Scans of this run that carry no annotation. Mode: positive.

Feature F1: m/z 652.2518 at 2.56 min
mz | 119.0869 | 185.0743 | 321.2100 | 322.2201 | 523.1641 | 579.2313 | 581.2197 | 581.2477 | 592.4516 | 635.2888 | 635.3815 | 637.2958 | 637.3126 | 644.3177
Intensity | 176 | 440 | 435 | 1161 | 740 | 2335 | 1754 | 195 | 886 | 10000 | 815 | 408 | 2786 | 410

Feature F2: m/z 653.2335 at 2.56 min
mz | 525.2000 | 581.2452 | 597.2375 | 635.2552 | 636.2677 | 636.2933 | 637.3065 | 638.3088 | 638.3290 | 645.3338
Intensity | 726 | 2920 | 645 | 709 | 1179 | 1407 | 10000 | 267 | 267 | 268

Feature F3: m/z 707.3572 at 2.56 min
mz | 71.0631 | 184.0715 | 327.2383 | 429.2329 | 429.2678 | 581.2307 | 637.3137 | 654.3030 | 654.3151 | 656.7762 | 656.8156 | 659.2734 | 663.4185 | 672.4539 | 677.2711 | 677.2975 | 707.3631
Intensity | 2327 | 415 | 168 | 611 | 193 | 75 | 431 | 159 | 238 | 153 | 358 | 399 | 80 | 80 | 121 | 81 | 10000

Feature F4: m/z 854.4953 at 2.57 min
mz | 581.2385 | 637.3058 | 638.3046 | 654.3314 | 654.8298 | 655.3252 | 659.2971 | 854.4929
Intensity | 1327 | 10000 | 599 | 5576 | 175 | 186 | 162 | 715

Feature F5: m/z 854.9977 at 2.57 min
mz | 525.1786 | 581.2413 | 582.2465 | 582.2828 | 637.3051 | 638.3057 | 654.3276 | 654.8298 | 655.3341 | 656.3280 | 659.2852 | 735.2713 | 855.0074
Intensity | 204 | 1620 | 709 | 102 | 10000 | 4736 | 5674 | 1179 | 2600 | 109 | 159 | 134 | 479

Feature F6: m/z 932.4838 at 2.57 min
mz | 279.1600 | 525.1719 | 581.2390 | 637.3048 | 654.3316 | 932.4868
Intensity | 111 | 107 | 1489 | 10000 | 3899 | 973

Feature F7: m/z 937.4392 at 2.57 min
mz | 219.1761 | 300.2884 | 301.1415 | 583.3873 | 584.3831 | 637.3107 | 638.3068 | 654.3292 | 654.8271 | 655.3387 | 659.2859 | 937.4382
Intensity | 225 | 157 | 3765 | 424 | 175 | 745 | 413 | 387 | 110 | 127 | 9365 | 10000

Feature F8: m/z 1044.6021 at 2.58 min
mz | 195.1222 | 391.2834 | 391.3404 | 408.3658 | 525.1851 | 581.2407 | 637.3030 | 654.3312 | 1044.6021
Intensity | 114 | 578 | 355 | 600 | 129 | 881 | 10000 | 4539 | 2788

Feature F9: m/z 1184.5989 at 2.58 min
mz | 119.0855 | 235.1491 | 263.1277 | 307.1167 | 397.1969 | 411.1803 | 531.2742 | 548.3007 | 637.3035 | 654.3276 | 1184.5975
Intensity | 262 | 101 | 124 | 140 | 475 | 337 | 10000 | 1181 | 567 | 162 | 4399

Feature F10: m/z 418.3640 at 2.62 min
mz | 133.1018 | 135.1156 | 149.1317 | 159.1164 | 161.1322 | 201.1630 | 253.1929 | 255.2121 | 271.2069 | 273.2181 | 336.1901 | 355.3323 | 365.3216 | 383.3298 | 400.3507 | 401.2990 | 401.3400 | 418.3685
Intensity | 358 | 389 | 334 | 334 | 452 | 307 | 450 | 443 | 677 | 433 | 346 | 379 | 2292 | 10000 | 786 | 329 | 2976 | 6562

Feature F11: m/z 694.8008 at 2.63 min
mz | 59.0630 | 147.1195 | 393.0959 | 487.1060 | 525.1791 | 579.5346 | 581.2407 | 628.2454 | 637.3057 | 654.3313 | 656.2776 | 656.7683 | 658.2532 | 658.2776 | 686.2877 | 686.7852 | 693.1293 | 694.7993
Intensity | 3594 | 117 | 169 | 125 | 840 | 4863 | 4138 | 175 | 10000 | 257 | 3154 | 190 | 258 | 179 | 3975 | 109 | 742 | 9053

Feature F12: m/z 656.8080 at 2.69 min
mz | 337.0235 | 338.0292 | 393.0851 | 394.0892 | 525.1769 | 526.1805 | 527.1848 | 581.2423 | 582.2458 | 583.2472 | 584.2519 | 637.3040 | 638.3076 | 639.3109 | 640.3133 | 648.2975 | 654.3300 | 656.8090
Intensity | 182 | 141 | 134 | 132 | 335 | 375 | 776 | 1238 | 898 | 3528 | 151 | 4014 | 317 | 10000 | 805 | 165 | 686 | 1522

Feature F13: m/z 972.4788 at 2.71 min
mz | 525.1772 | 581.2388 | 637.3044 | 638.3093 | 654.3307 | 655.3345 | 972.4777
Intensity | 204 | 1515 | 10000 | 595 | 2976 | 219 | 2808

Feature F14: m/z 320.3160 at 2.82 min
mz | 57.0698 | 71.0894 | 85.1027 | 89.0595 | 97.0646 | 102.1230 | 107.0712 | 109.0694 | 163.1225 | 200.0612 | 247.0732 | 260.0081 | 302.2170 | 303.1857 | 303.2877 | 303.3156 | 320.3197
Intensity | 415 | 232 | 254 | 3262 | 135 | 208 | 10000 | 215 | 176 | 292 | 216 | 222 | 239 | 120 | 9614 | 120 | 4158

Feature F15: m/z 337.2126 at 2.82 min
mz | 59.0634 | 100.0448 | 144.1042 | 279.0872 | 279.0956 | 337.2119
Intensity | 10000 | 170 | 163 | 284 | 313 | 5498

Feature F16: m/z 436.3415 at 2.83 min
mz | 129.1300 | 149.0253 | 167.0334 | 195.1152 | 217.0454 | 261.1359 | 279.1632 | 363.1609 | 377.1354 | 383.3393 | 391.2863 | 401.3317 | 419.2206 | 419.2531 | 419.3109 | 419.3293 | 419.3660 | 436.3455
Intensity | 1223 | 2849 | 714 | 437 | 569 | 520 | 682 | 573 | 745 | 967 | 4331 | 1192 | 483 | 1689 | 616 | 791 | 880 | 10000

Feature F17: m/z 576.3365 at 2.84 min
mz | 119.0847 | 129.0557 | 133.0641 | 135.0766 | 206.0865 | 263.1277 | 279.1538 | 397.1971 | 397.2195 | 411.1591 | 411.2006 | 516.1877 | 516.2711 | 516.3096 | 531.2744 | 558.3998 | 559.2973 | 576.3356
Intensity | 3208 | 248 | 293 | 190 | 209 | 1826 | 546 | 1489 | 326 | 221 | 295 | 165 | 165 | 743 | 10000 | 343 | 344 | 7861

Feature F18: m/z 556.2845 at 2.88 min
mz | 107.0493 | 131.0868 | 159.0794 | 175.0140 | 225.0613 | 231.0766 | 253.1224 | 357.0662 | 371.1015 | 371.2329 | 373.1017 | 483.1916 | 539.2529 | 539.4334 | 556.2818
Intensity | 217 | 115 | 1315 | 383 | 108 | 419 | 233 | 374 | 144 | 217 | 445 | 770 | 10000 | 108 | 1477

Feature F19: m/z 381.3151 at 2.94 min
mz | 97.0997 | 102.1283 | 103.1326 | 165.0716 | 179.0869 | 181.0997 | 201.1287 | 209.1309 | 211.1448 | 213.1209 | 215.1451 | 223.1448 | 223.1556 | 227.1462 | 229.1670 | 241.1556 | 251.1768 | 363.3063
Intensity | 900 | 6536 | 2812 | 838 | 786 | 878 | 1110 | 5878 | 948 | 2762 | 2447 | 1907 | 1365 | 8066 | 790 | 3213 | 1936 | 10000

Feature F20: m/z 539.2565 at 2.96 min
mz | 107.0472 | 117.0736 | 131.0914 | 141.0689 | 144.0526 | 159.0810 | 175.0152 | 231.0735 | 231.0839 | 253.1171 | 261.1156 | 477.2557 | 479.2713 | 479.2805 | 483.1911 | 539.2571
Intensity | 378 | 200 | 282 | 146 | 222 | 1821 | 1049 | 903 | 234 | 392 | 399 | 269 | 675 | 270 | 1490 | 10000

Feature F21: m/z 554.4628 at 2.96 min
mz | 89.0603 | 207.0344 | 223.0631 | 267.0009 | 281.0485 | 297.0835 | 327.1956 | 327.2144 | 341.0203 | 355.0687 | 371.1011 | 419.1829 | 420.1759 | 420.1978 | 519.1320 | 537.1508 | 537.4329 | 554.4598
Intensity | 471 | 1345 | 2155 | 2663 | 2124 | 729 | 427 | 477 | 436 | 7401 | 9182 | 696 | 955 | 989 | 792 | 913 | 3232 | 10000

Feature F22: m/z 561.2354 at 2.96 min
mz | 501.2739 | 501.2933 | 520.3350
Intensity | 10000 | 7500 | 3824

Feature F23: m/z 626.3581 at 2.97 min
mz | 88.1110 | 184.0786 | 219.1804 | 301.2795 | 387.2053 | 566.2784 | 609.5030 | 626.3635
Intensity | 1224 | 781 | 426 | 374 | 566 | 1539 | 177 | 10000

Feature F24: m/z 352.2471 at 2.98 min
mz | 74.0977 | 88.1163 | 160.0462 | 317.2665 | 335.2155 | 352.2505
Intensity | 10000 | 200 | 810 | 2661 | 1172 | 7925

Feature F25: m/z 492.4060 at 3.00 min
mz | 60.0827 | 88.1144 | 101.1093 | 102.1281 | 149.0137 | 251.0489 | 301.1356 | 320.3427 | 338.3329 | 349.3298 | 363.1670 | 419.2201 | 419.2531 | 430.2762 | 457.1815 | 475.2018 | 475.3063 | 492.4111
Intensity | 328 | 783 | 567 | 8726 | 207 | 358 | 392 | 303 | 208 | 211 | 861 | 693 | 462 | 644 | 241 | 369 | 861 | 10000

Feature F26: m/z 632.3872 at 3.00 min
mz | 59.0617 | 101.1091 | 102.1057 | 102.1298 | 102.1349 | 435.1742 | 491.3889 | 531.2909 | 531.3381 | 531.3624 | 533.2821 | 572.3535 | 597.4997 | 632.3815
Intensity | 468 | 102 | 51 | 447 | 205 | 1165 | 113 | 234 | 351 | 234 | 117 | 486 | 496 | 10000

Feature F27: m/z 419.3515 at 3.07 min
mz | 59.0627 | 121.1033 | 137.0592 | 149.0232 | 247.2493 | 271.1177 | 365.3065 | 365.3411 | 383.3286 | 401.3396 | 402.3104 | 402.3431
Intensity | 895 | 488 | 519 | 1016 | 1047 | 548 | 954 | 212 | 4019 | 10000 | 2002 | 668

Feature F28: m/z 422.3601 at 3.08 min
mz | 89.0632 | 133.0870 | 149.0293 | 161.0977 | 195.1196 | 215.1823 | 311.2706 | 327.3077 | 329.2818 | 338.1940 | 341.3276 | 345.3045 | 351.3022 | 351.3230 | 369.3146 | 387.3256 | 404.0534 | 405.3437
Intensity | 182 | 478 | 320 | 333 | 812 | 283 | 462 | 474 | 451 | 152 | 255 | 385 | 517 | 155 | 1439 | 10000 | 222 | 7173

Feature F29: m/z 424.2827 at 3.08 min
mz | 89.0616 | 96.9938 | 133.0874 | 151.0997 | 237.1484 | 239.1423 | 266.1581 | 323.2318 | 371.3292 | 383.2334 | 389.2689 | 389.3282 | 389.3515 | 407.3129 | 407.3255 | 407.3597 | 422.2654 | 424.2821
Intensity | 205 | 856 | 501 | 534 | 3367 | 2183 | 1860 | 2510 | 1569 | 213 | 964 | 2356 | 1179 | 438 | 657 | 4556 | 670 | 10000

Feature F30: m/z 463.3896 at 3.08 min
mz | 59.0631 | 133.1010 | 185.0851 | 277.1127 | 278.1416 | 301.1343 | 301.1503 | 320.2936 | 322.3003 | 359.0021 | 359.1893 | 420.3933 | 422.3066 | 428.3109 | 446.1192 | 446.3235 | 446.3801 | 463.3902
Intensity | 1882 | 85 | 100 | 245 | 184 | 191 | 128 | 1193 | 198 | 209 | 209 | 188 | 529 | 228 | 310 | 78 | 233 | 10000

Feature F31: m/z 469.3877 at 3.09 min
mz | 59.0630 | 109.1024 | 128.9523 | 183.1700 | 191.1597 | 240.2327 | 268.2630 | 283.1706 | 409.2676 | 428.3267 | 431.2886 | 437.3033 | 449.2699 | 452.3460 | 452.3690 | 452.3800 | 452.3986 | 469.3848
Intensity | 289 | 107 | 140 | 139 | 170 | 3228 | 4705 | 380 | 166 | 468 | 995 | 172 | 363 | 131 | 364 | 277 | 219 | 10000

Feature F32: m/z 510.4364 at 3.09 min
mz | 59.0620 | 89.0598 | 119.0310 | 133.0891 | 177.1101 | 184.0788 | 283.1790 | 337.1202 | 343.3097 | 450.2981 | 469.3212 | 492.3349 | 492.4719 | 493.3571 | 493.4064 | 493.4471 | 493.4935 | 510.4326
Intensity | 500 | 194 | 224 | 601 | 492 | 223 | 945 | 226 | 305 | 262 | 801 | 274 | 274 | 183 | 5024 | 1050 | 274 | 10000

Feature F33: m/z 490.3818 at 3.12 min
mz | 55.0632 | 83.0840 | 100.1114 | 149.0238 | 310.2214 | 343.2457 | 391.2838 | 430.2720 | 430.3004 | 431.2372 | 431.2797 | 432.3517 | 455.3336 | 455.3552 | 472.2896 | 473.2761 | 473.3064 | 490.3890
Intensity | 252 | 241 | 3801 | 276 | 266 | 210 | 597 | 313 | 313 | 235 | 313 | 627 | 671 | 1744 | 684 | 575 | 383 | 10000

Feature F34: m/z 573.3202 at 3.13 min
mz | 59.0611 | 119.0821 | 161.1296 | 183.1317 | 238.1357 | 263.1240 | 295.1169 | 411.1836 | 425.2889 | 426.3311 | 511.1873 | 513.2833 | 515.4255 | 520.4260 | 538.4233 | 556.3047 | 556.3368 | 573.3235
Intensity | 1418 | 1175 | 2668 | 832 | 1186 | 1745 | 1584 | 2493 | 1268 | 1904 | 4054 | 697 | 1047 | 1403 | 713 | 1451 | 2659 | 10000

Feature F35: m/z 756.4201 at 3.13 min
mz | 219.1727 | 302.0818 | 320.0815 | 365.2954 | 412.2429 | 413.2665 | 538.2421 | 538.2515 | 698.4293 | 720.4968 | 720.5304 | 739.4099 | 756.4185
Intensity | 107 | 79 | 416 | 52 | 86 | 92 | 105 | 182 | 72 | 773 | 65 | 279 | 10000

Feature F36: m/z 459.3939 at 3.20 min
mz | 59.0618 | 93.0712 | 153.0214 | 161.1331 | 175.1492 | 231.1742 | 248.2048 | 301.1425 | 323.2388 | 339.2112 | 399.3065 | 399.3226 | 399.3438 | 424.3494 | 424.3830 | 442.3188 | 442.3416 | 459.3951
Intensity | 1524 | 95 | 244 | 250 | 131 | 225 | 78 | 770 | 709 | 363 | 394 | 296 | 394 | 1576 | 305 | 156 | 726 | 10000

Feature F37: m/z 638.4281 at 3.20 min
mz | 59.0634 | 337.0280 | 339.2958 | 367.3432 | 385.3435 | 394.0911 | 526.1719 | 526.1949 | 581.2468 | 582.2261 | 582.2540 | 603.3153 | 603.4280 | 603.5181 | 621.3127 | 621.3348 | 621.3806 | 638.4221
Intensity | 1263 | 112 | 237 | 70 | 96 | 72 | 265 | 279 | 147 | 334 | 848 | 90 | 60 | 179 | 455 | 121 | 61 | 10000

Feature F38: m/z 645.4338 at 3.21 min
mz | 177.0897 | 301.0648 | 301.1407 | 323.2249 | 361.1452 | 367.2655 | 367.2805 | 369.3437 | 425.3589 | 459.2718 | 525.1732 | 525.3349 | 585.2161 | 585.3065 | 585.3561 | 585.3997 | 610.4404 | 627.4362
Intensity | 460 | 342 | 10000 | 190 | 241 | 405 | 527 | 163 | 175 | 287 | 194 | 194 | 256 | 171 | 256 | 375 | 209 | 212

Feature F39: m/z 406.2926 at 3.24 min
mz | 59.0660 | 81.0706 | 87.0491 | 323.2235 | 324.2253 | 342.2420 | 346.2119 | 364.2536 | 365.2471 | 371.2598 | 371.2979 | 371.3182 | 388.3527 | 389.2112 | 389.3053 | 389.3463
Intensity | 726 | 730 | 378 | 6242 | 10000 | 1124 | 2386 | 515 | 2322 | 780 | 780 | 520 | 1065 | 266 | 5060 | 1066

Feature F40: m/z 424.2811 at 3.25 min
mz | 222.1232 | 237.1477 | 266.1536 | 322.1967 | 323.2253 | 341.2307 | 364.2520 | 383.2473 | 383.3040 | 407.3432 | 424.2827
Intensity | 200 | 1273 | 366 | 129 | 10000 | 338 | 590 | 1788 | 111 | 106 | 2900

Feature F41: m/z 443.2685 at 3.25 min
mz | 309.2081 | 322.2105 | 323.2237 | 324.2254 | 341.2356 | 383.2444 | 401.2711 | 425.2977 | 443.2733
Intensity | 928 | 216 | 10000 | 307 | 242 | 2844 | 128 | 198 | 2009

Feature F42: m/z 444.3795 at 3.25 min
mz | 59.0626 | 310.2118 | 323.2281 | 324.2259 | 350.3068 | 383.2697 | 384.2473 | 384.2999 | 427.3704 | 444.3795
Intensity | 4187 | 104 | 328 | 1116 | 52 | 62 | 363 | 78 | 74 | 10000

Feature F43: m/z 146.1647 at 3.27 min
mz | 55.0606 | 56.0513 | 58.0682 | 72.0819 | 75.0929 | 84.0811 | 91.0528 | 104.9951 | 112.1119 | 129.1392 | 146.1667
Intensity | 159 | 117 | 884 | 10000 | 524 | 1859 | 112 | 300 | 3115 | 1829 | 9121

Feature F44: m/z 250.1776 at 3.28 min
mz | 59.0529 | 107.0714 | 166.1315 | 204.1991 | 208.1767 | 215.1251 | 250.1744
Intensity | 164 | 662 | 1924 | 914 | 1077 | 2279 | 10000

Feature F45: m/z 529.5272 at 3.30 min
mz | 88.0795 | 122.0705 | 139.1220 | 256.2647 | 267.1761 | 408.2938 | 469.1364 | 469.2847 | 471.3416 | 488.3535 | 529.5273
Intensity | 157 | 1147 | 197 | 10000 | 364 | 1575 | 362 | 482 | 483 | 123 | 9048

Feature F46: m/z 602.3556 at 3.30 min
mz | 71.0612 | 324.2156 | 324.2741 | 324.3286 | 384.1951 | 464.2859 | 464.3095 | 482.2220 | 542.2941 | 542.3243 | 560.3359 | 585.4269 | 602.3549
Intensity | 368 | 1179 | 393 | 968 | 428 | 1763 | 1880 | 240 | 254 | 4573 | 775 | 792 | 10000

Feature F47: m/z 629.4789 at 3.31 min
mz | 59.0610 | 239.1545 | 351.0989 | 355.0652 | 371.0972 | 372.1256 | 487.3107 | 525.2160 | 567.1933 | 585.2272 | 629.4852
Intensity | 149 | 450 | 544 | 730 | 560 | 187 | 1925 | 1554 | 461 | 469 | 10000

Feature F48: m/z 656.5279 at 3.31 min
mz | 355.1931 | 527.1906 | 582.2482 | 583.2593 | 637.2745 | 638.3064 | 638.3541 | 639.3127 | 639.5014 | 656.5309
Intensity | 197 | 126 | 108 | 537 | 101 | 167 | 146 | 10000 | 454 | 2715

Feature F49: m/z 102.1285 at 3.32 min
mz | 58.0655 | 60.0467 | 60.0830 | 74.0988 | 102.1275
Intensity | 242 | 10000 | 2360 | 246 | 9556

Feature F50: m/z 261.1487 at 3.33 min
mz | 59.0633 | 98.9743 | 140.0019 | 141.0115 | 158.9969 | 159.9948 | 160.0130 | 201.0283 | 201.0773 | 220.0542 | 226.1743
Intensity | 290 | 10000 | 2679 | 4033 | 5469 | 1431 | 1908 | 1604 | 2139 | 2238 | 3969

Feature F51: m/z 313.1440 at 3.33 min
mz | 59.0660 | 91.0538 | 91.9610 | 98.9727 | 107.0830 | 121.0323 | 141.0903 | 144.9301 | 149.0222 | 192.9973 | 205.0819 | 212.1268 | 239.0825 | 253.2217 | 263.2462 | 278.2228 | 296.1866 | 313.1409
Intensity | 204 | 7480 | 152 | 158 | 219 | 350 | 252 | 255 | 10000 | 221 | 3274 | 154 | 328 | 253 | 258 | 177 | 456 | 5122

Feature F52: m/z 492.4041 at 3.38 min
mz | 60.0849 | 88.1143 | 101.0693 | 101.1013 | 102.1285 | 149.0267 | 214.1520 | 251.0492 | 307.1183 | 363.1693 | 391.2960 | 411.0952 | 419.2280 | 432.2459 | 462.1801 | 475.2995 | 475.3236 | 492.3975
Intensity | 435 | 96 | 103 | 154 | 8882 | 374 | 112 | 162 | 537 | 487 | 505 | 207 | 784 | 1168 | 330 | 1098 | 1169 | 10000

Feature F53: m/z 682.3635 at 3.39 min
mz | 59.0637 | 133.0835 | 177.1180 | 199.1298 | 353.1832 | 531.2476 | 531.2954 | 581.2712 | 605.5114 | 609.2855 | 637.3536 | 665.3504 | 665.4655 | 673.4841 | 673.9595 | 673.9853 | 674.0224 | 682.3716
Intensity | 161 | 177 | 143 | 130 | 201 | 247 | 265 | 572 | 151 | 642 | 1705 | 434 | 296 | 468 | 119 | 119 | 338 | 10000

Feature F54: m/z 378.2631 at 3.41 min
mz | 83.0822 | 83.0932 | 100.1136 | 149.0229 | 165.1095 | 212.1003 | 257.9649 | 295.1662 | 325.2211 | 378.2639
Intensity | 1577 | 316 | 9375 | 1267 | 2223 | 1008 | 556 | 1783 | 624 | 10000

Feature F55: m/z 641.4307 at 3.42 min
mz | 111.0898 | 180.9704 | 219.1748 | 251.1262 | 301.1354 | 301.1554 | 363.2493 | 363.2630 | 413.2768 | 568.3613 | 581.1415 | 581.2997 | 581.3354 | 624.3997 | 624.5179 | 641.4359
Intensity | 217 | 139 | 5605 | 817 | 703 | 179 | 1354 | 589 | 314 | 123 | 373 | 621 | 621 | 644 | 386 | 10000

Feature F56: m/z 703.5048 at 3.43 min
mz | 177.1152 | 184.0697 | 301.1314 | 301.1454 | 413.2581 | 425.3135 | 425.3434 | 484.2910 | 643.3232 | 661.2710 | 662.3027 | 694.9771 | 701.3195 | 703.5063
Intensity | 693 | 299 | 255 | 1232 | 398 | 858 | 693 | 323 | 994 | 1007 | 2115 | 516 | 130 | 10000

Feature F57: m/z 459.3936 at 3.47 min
mz | 59.0620 | 59.0704 | 88.1096 | 109.1012 | 165.0934 | 184.0759 | 301.1409 | 316.1910 | 399.2311 | 399.3270 | 399.3453 | 400.3317 | 401.3589 | 424.3733 | 441.3505 | 442.3202 | 442.3479 | 459.3947
Intensity | 2219 | 422 | 691 | 181 | 223 | 176 | 4308 | 231 | 173 | 173 | 260 | 347 | 260 | 1740 | 910 | 729 | 1367 | 10000

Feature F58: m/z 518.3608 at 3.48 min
mz | 147.1030 | 159.0659 | 313.2734 | 337.1814 | 360.3315 | 381.2982 | 397.3411 | 411.2020 | 441.3024 | 441.3202 | 483.2759 | 483.3715 | 483.3894 | 500.3436 | 501.3225 | 501.3496 | 516.7139 | 518.3619
Intensity | 348 | 1438 | 423 | 629 | 182 | 3767 | 191 | 1310 | 402 | 469 | 316 | 351 | 911 | 856 | 536 | 428 | 435 | 10000

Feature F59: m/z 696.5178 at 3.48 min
mz | 59.0633 | 184.0709 | 279.1644 | 413.2690 | 418.3792 | 581.2214 | 581.5482 | 636.2705 | 637.3152 | 679.4620 | 696.5164
Intensity | 110 | 1710 | 72 | 887 | 53 | 62 | 141 | 114 | 251 | 51 | 10000

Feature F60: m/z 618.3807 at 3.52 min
mz | 88.1118 | 439.3097 | 455.3274 | 457.2992 | 499.3254 | 517.3044 | 517.3263 | 540.3112 | 557.9693 | 558.2094 | 558.2661 | 558.3494 | 577.2731 | 577.3382 | 577.3653 | 583.3156 | 583.3923 | 601.3884
Intensity | 6307 | 1537 | 1564 | 784 | 1638 | 2569 | 10000 | 3408 | 866 | 866 | 2165 | 866 | 6603 | 7558 | 881 | 885 | 1328 | 4944

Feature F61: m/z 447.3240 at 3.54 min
mz | 59.0637 | 149.0233 | 289.1712 | 387.2639 | 387.3077 | 406.3125 | 412.3520 | 429.0873 | 429.3953 | 447.3184
Intensity | 5049 | 1209 | 842 | 975 | 1300 | 1331 | 2346 | 1367 | 513 | 10000

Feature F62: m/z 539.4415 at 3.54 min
mz | 59.0635 | 105.0280 | 119.0883 | 261.1005 | 261.1216 | 419.2593 | 479.3310 | 481.2565 | 498.3045 | 521.4345 | 522.4712 | 539.4365
Intensity | 1399 | 376 | 600 | 296 | 2899 | 750 | 1204 | 1608 | 3069 | 1674 | 1257 | 10000

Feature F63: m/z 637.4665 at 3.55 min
mz | 133.0858 | 393.0956 | 439.2969 | 449.1501 | 469.1130 | 499.2959 | 515.2438 | 515.2685 | 517.3204 | 525.1759 | 535.3438 | 577.2675 | 577.2933 | 577.3450 | 581.2399 | 581.2963 | 628.9479 | 637.4640
Intensity | 802 | 1022 | 547 | 784 | 941 | 583 | 789 | 444 | 7962 | 1594 | 603 | 731 | 888 | 3120 | 5930 | 524 | 1830 | 10000

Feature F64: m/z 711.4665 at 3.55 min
mz | 59.0647 | 203.1425 | 219.1742 | 320.1466 | 413.2639 | 455.3293 | 582.3143 | 638.3808 | 676.4467 | 694.4246 | 694.4473 | 694.4711 | 711.4718
Intensity | 333 | 287 | 7021 | 96 | 109 | 172 | 323 | 1243 | 279 | 459 | 343 | 777 | 10000

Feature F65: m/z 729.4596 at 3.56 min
mz | 59.0635 | 184.0656 | 219.1688 | 293.1292 | 339.1489 | 391.2844 | 392.2862 | 455.2065 | 455.2360 | 476.2668 | 511.2805 | 617.3099 | 617.3344 | 667.2678 | 669.1613 | 669.2635 | 673.4077 | 729.4586
Intensity | 171 | 90 | 80 | 108 | 83 | 89 | 134 | 77 | 116 | 79 | 143 | 120 | 150 | 210 | 117 | 94 | 1169 | 10000

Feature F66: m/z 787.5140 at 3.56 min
mz | 59.0622 | 184.0721 | 185.0747 | 285.1690 | 313.2744 | 337.2697 | 397.2962 | 397.3255 | 397.3466 | 449.3138 | 449.3766 | 728.4631 | 729.4576 | 769.4819 | 769.5534 | 787.5129
Intensity | 246 | 919 | 190 | 177 | 62 | 64 | 707 | 104 | 139 | 111 | 296 | 377 | 518 | 177 | 97 | 10000

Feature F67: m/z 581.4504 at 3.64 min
mz | 59.0643 | 80.9451 | 130.1290 | 162.9508 | 180.9822 | 301.1392 | 302.1454 | 303.1490 | 423.3147 | 499.3046 | 521.2597 | 521.2867 | 521.3457 | 545.2318 | 563.2977 | 563.4300 | 564.4775 | 581.4478
Intensity | 1251 | 124 | 157 | 106 | 576 | 1987 | 2830 | 1946 | 1959 | 123 | 189 | 331 | 740 | 129 | 327 | 344 | 262 | 10000

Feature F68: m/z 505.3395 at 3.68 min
mz | 59.0625 | 59.0726 | 89.0586 | 133.0650 | 133.0889 | 177.1112 | 402.3460 | 402.3602 | 423.3119 | 487.4236 | 488.3059 | 488.3586 | 496.8492 | 496.8812 | 503.7683 | 505.3411
Intensity | 1009 | 200 | 797 | 300 | 862 | 734 | 521 | 391 | 534 | 430 | 144 | 2511 | 217 | 5097 | 146 | 10000

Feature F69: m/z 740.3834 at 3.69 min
mz | 88.1129 | 149.0239 | 215.1346 | 219.1622 | 219.1716 | 240.2209 | 240.2323 | 350.3383 | 401.3402 | 402.3448 | 402.3673 | 403.3440 | 403.3616 | 413.2644 | 681.4564 | 738.0100 | 740.3865
Intensity | 1410 | 88 | 141 | 107 | 71 | 167 | 74 | 90 | 481 | 505 | 361 | 93 | 385 | 293 | 188 | 65 | 10000

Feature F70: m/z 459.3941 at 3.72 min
mz | 59.0631 | 122.1030 | 149.1341 | 175.1502 | 177.1613 | 190.1605 | 191.1791 | 301.1452 | 368.2948 | 383.3505 | 401.3327 | 406.3694 | 423.3686 | 424.3447 | 424.3669 | 442.3405 | 442.3739 | 459.3957
Intensity | 3809 | 192 | 149 | 161 | 151 | 144 | 144 | 822 | 167 | 136 | 538 | 175 | 215 | 277 | 1908 | 293 | 502 | 10000

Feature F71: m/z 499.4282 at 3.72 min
mz | 59.0640 | 98.9797 | 372.9820 | 404.0170 | 439.2870 | 441.3464 | 458.3291 | 481.2828 | 497.7328
Intensity | 7833 | 1859 | 4812 | 5007 | 7833 | 7199 | 10000 | 1367 | 1389

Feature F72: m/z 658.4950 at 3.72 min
mz | 133.0633 | 133.0743 | 177.0904 | 256.9595 | 309.1735 | 402.3449 | 459.2455 | 459.2704 | 483.3705 | 623.3984 | 641.4094 | 658.4869
Intensity | 104 | 62 | 1735 | 87 | 63 | 253 | 309 | 226 | 79 | 90 | 137 | 10000

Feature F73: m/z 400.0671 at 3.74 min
mz | 88.1140 | 109.0986 | 136.1221 | 143.0849 | 175.0153 | 318.1104 | 365.3110 | 365.3385 | 382.3133 | 382.3320 | 382.3486 | 383.2834 | 383.3432
Intensity | 5139 | 1455 | 1083 | 556 | 614 | 2485 | 1331 | 888 | 2725 | 1816 | 1816 | 2728 | 10000

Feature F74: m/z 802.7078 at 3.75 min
mz | 401.3409 | 402.3449
Intensity | 10000 | 9814

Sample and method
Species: Homo sapiens
Treatment: BSA-oleic acid
Dose: 200 uM
Time: 24 hours
Strain: HuH-7_Lok
Material: cells
Medium: delipidated serum DMEM
Genotype: LOC antisense knockdown
Method: positive mode QTOF
Study: Metabolomics Workbench ST000680 - GNPS - Functional genomics study on Non Alcoholic fatty liver disease (NAFLD) - part III
Accession: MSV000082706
